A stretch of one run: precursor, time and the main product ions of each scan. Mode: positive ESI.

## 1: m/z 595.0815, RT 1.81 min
219.018 100
303.105 20
237.028 19
201.008 18
301.054 16
245.033 15
273.028 12
149.012 11
131.002 9
335.029 9
289.024 9
315.104 8
317.085 5
265.023 5
331.064 4
315.070 4
234.990 4
220.020 4
120.081 3
291.039 3
117.055 3

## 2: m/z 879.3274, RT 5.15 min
451.158 100
183.063 95
379.100 32
291.084 26
452.161 24
273.073 15
173.021 7
184.067 7
111.006 5
380.102 5
201.074 5
292.088 4
453.160 3

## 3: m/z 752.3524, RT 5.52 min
140.071 100
84.082 70
112.076 59
259.144 47
231.149 20
605.281 12
329.205 6
260.148 5
120.081 4
400.243 4
86.097 4
424.014 3
357.205 3

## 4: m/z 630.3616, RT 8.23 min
542.345 100
544.324 36
543.349 36
630.355 12
540.332 9
541.334 8
470.288 5
452.277 4
115.076 3
143.071 3

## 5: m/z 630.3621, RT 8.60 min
542.345 100
544.324 57
543.349 34
540.330 11
630.361 11
470.286 10
541.333 8
355.263 5
338.256 4
337.253 4
452.276 4
412.286 3
115.076 3
413.288 3

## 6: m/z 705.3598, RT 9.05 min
134.097 100
262.144 21
234.149 18
135.100 9

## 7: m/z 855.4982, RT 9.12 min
371.258 100
414.300 76
372.261 28
353.248 25
339.268 16
213.128 13
109.065 11
415.303 10
382.165 8
364.154 8
321.258 7
335.237 7
336.160 7
202.087 7
241.123 6
265.123 6
354.251 6
334.145 6
76.040 6
185.133 6
217.123 6
306.150 5

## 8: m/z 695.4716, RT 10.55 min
322.213 100
209.129 73
421.281 51
337.253 24
86.097 22
181.134 22
393.287 21
323.216 17
335.237 16
422.283 12
213.160 12
412.285 11
319.242 9
484.298 9
466.334 8
185.165 8
210.133 8
227.143 7
554.348 7
394.282 7
294.217 7
660.378 7

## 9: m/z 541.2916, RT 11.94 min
134.097 100
411.251 33
454.293 13
234.149 13
262.144 12
455.271 10
135.100 10
412.254 9
395.256 8
483.308 6
499.303 5

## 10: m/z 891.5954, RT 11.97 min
499.303 100
415.282 89
500.310 31
416.285 22
413.266 22
517.314 15
107.967 12
518.318 5
501.320 4
433.292 3

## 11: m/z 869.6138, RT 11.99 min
369.242 100
351.232 78
333.221 28
370.246 25
352.235 20
387.253 17
441.301 12
209.133 10
355.263 7
334.224 7
388.257 5
357.278 4
315.211 4
227.143 4
281.189 3
245.154 3
442.304 3

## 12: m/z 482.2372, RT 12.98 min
372.262 100
354.251 75
336.241 42
373.264 32
355.254 27
105.071 23
371.257 20
353.248 19
337.244 14
335.238 12
143.070 11
230.162 9
229.159 9
212.152 8
357.279 8
318.231 7
312.204 7
284.209 6
211.149 6
302.221 5
374.268 5
101.060 5

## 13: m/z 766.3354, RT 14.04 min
135.081 100
227.084 77
145.050 33
279.123 33
325.180 15
173.096 14
511.225 13
229.081 11
209.117 7
228.087 7
136.084 6
191.107 5
261.112 5
341.305 4
280.127 4
117.055 4
563.265 3

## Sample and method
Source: Fusarium fujikuroi
Acquired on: Q Exactive
Sample: material: culture extract; treatment: conditioned medium of R. solanacearum ΔrmyA mutant (no ralsolamycin); medium: high-nitrogen ICI medium (60 mM NH4NO3)
Data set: Fusarium
Repository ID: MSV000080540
